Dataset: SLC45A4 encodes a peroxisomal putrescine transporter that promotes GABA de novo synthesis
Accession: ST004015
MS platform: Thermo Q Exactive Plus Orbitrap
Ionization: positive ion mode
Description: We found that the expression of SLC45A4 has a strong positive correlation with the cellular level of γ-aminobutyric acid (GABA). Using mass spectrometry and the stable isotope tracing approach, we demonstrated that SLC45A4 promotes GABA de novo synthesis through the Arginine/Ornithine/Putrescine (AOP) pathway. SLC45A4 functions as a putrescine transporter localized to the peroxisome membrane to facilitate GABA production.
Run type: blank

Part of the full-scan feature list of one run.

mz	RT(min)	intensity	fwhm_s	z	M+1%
406.138	1.23	4.8e5	6	1	29
190.071	1.23	1.6e5	7	-	-
336.237	1.23	1.4e5	7	-	-
149.045	1.23	8.5e4	8	-	-
224.062	1.23	7.8e4	7	-	-
503.083	1.23	6.3e4	5	-	-
308.206	1.23	6.1e5	6	1	16
411.093	1.23	4.2e5	6	1	27
462.146	1.23	2.0e5	10	-	-
280.174	1.23	1.4e5	7	-	-
427.067	1.23	1.1e5	6	-	-
595.202	1.23	7.6e4	7	-	-
322.077	1.23	7.0e4	6	-	-
337.074	1.23	6.2e4	7	-	-
414.214	1.24	7.7e4	6	-	-
421.316	1.24	1.6e6	7	1	24
376.258	1.24	7.4e5	7	1	26
502.086	1.24	6.3e4	8	-	-
393.285	1.25	5.2e6	7	1	22
398.241	1.25	6.4e5	7	1	22
434.312	1.25	4.2e5	7	1	25
332.119	1.28	5.4e4	7	-	-
250.177	1.30	6.6e4	13	-	-
229.962	1.31	5.5e4	77	-	-
109.101	1.34	1.3e5	5	-	-
211.096	1.35	5.6e4	9	-	-
233.078	1.35	2.5e5	11	-	-
304.284	1.37	8.9e4	5	-	-
268.998	1.38	6.8e5	70	-	-
351.001	1.38	7.1e4	35	-	-
331.208	1.38	6.5e4	18	-	-
304.007	1.39	1.8e5	14	-	-
427.990	1.39	7.6e4	12	-	-
266.172	1.39	7.3e4	6	-	-
436.944	1.39	6.0e4	13	-	-
244.263	1.39	5.7e4	5	-	-
106.997	1.39	5.6e4	15	-	-
215.125	1.40	8.6e5	7	-	-
90.977	1.40	8.1e4	16	-	-
152.948	1.40	6.7e4	9	-	-
313.234	1.40	5.5e4	74	-	-
187.998	1.41	1.5e5	52	-	-
224.008	1.41	9.2e4	16	-	-
337.983	1.41	6.5e4	35	-	-
286.948	1.41	6.2e4	26	-	-
130.123	1.41	5.4e4	16	-	-
444.931	1.41	5.3e4	22	-	-
315.963	1.41	1.2e5	22	-	-
380.997	1.41	9.7e4	15	-	-
255.980	1.42	2.3e5	24	-	-
266.974	1.42	1.6e5	14	-	-
316.001	1.42	9.7e4	15	-	-
356.989	1.42	8.7e4	15	-	-
216.128	1.42	8.2e4	6	-	-
424.962	1.42	7.4e4	12	-	-
330.008	1.42	6.7e4	12	-	-
186.024	1.42	6.6e4	17	-	-
602.920	1.42	6.4e4	9	-	-
536.948	1.42	5.9e4	12	-	-
270.001	1.42	5.3e4	16	-	-
166.054	1.43	2.9e5	24	-	-
340.996	1.43	1.5e5	23	-	-
438.942	1.43	1.1e5	11	-	-
356.939	1.43	1.0e5	14	-	-
125.025	1.43	7.6e4	21	-	-
182.982	1.43	6.0e4	11	-	-
140.002	1.43	1.7e7	21	1	4
180.978	1.43	6.5e6	17	-	-
338.967	1.43	2.4e6	16	1	9
297.990	1.43	2.3e6	17	1	9
344.984	1.43	2.1e6	12	1	8
420.970	1.43	1.5e6	13	-	-
98.976	1.43	1.5e6	18	-	-
147.168	1.43	1.1e6	14	-	-
173.078	1.43	1.0e6	15	1	7
379.993	1.43	8.6e5	15	-	-
217.104	1.43	7.0e5	13	1	10
502.973	1.43	4.9e5	12	-	-
496.956	1.43	4.3e5	14	1	15
455.979	1.43	2.4e5	13	-	-
223.058	1.43	1.9e5	25	-	-
578.959	1.43	1.6e5	11	-	-
112.978	1.43	1.5e5	17	-	-
584.975	1.43	1.3e5	11	-	-
167.169	1.43	1.3e5	14	-	-
340.020	1.43	1.2e5	16	-	-
129.052	1.43	1.1e5	17	-	-
261.130	1.43	1.1e5	11	-	-
440.002	1.43	1.0e5	18	-	-
264.985	1.43	9.8e4	14	-	-
239.665	1.43	6.6e4	15	-	-
660.961	1.43	6.3e4	10	-	-
288.944	1.43	6.2e4	27	-	-
80.989	1.43	6.1e4	23	-	-
130.142	1.43	5.5e4	15	-	-
343.009	1.43	5.5e4	17	-	-
247.003	1.44	1.0e6	17	-	-
364.016	1.44	2.9e5	17	-	-
225.997	1.44	2.4e5	17	-	-
299.970	1.44	2.1e5	23	-	-
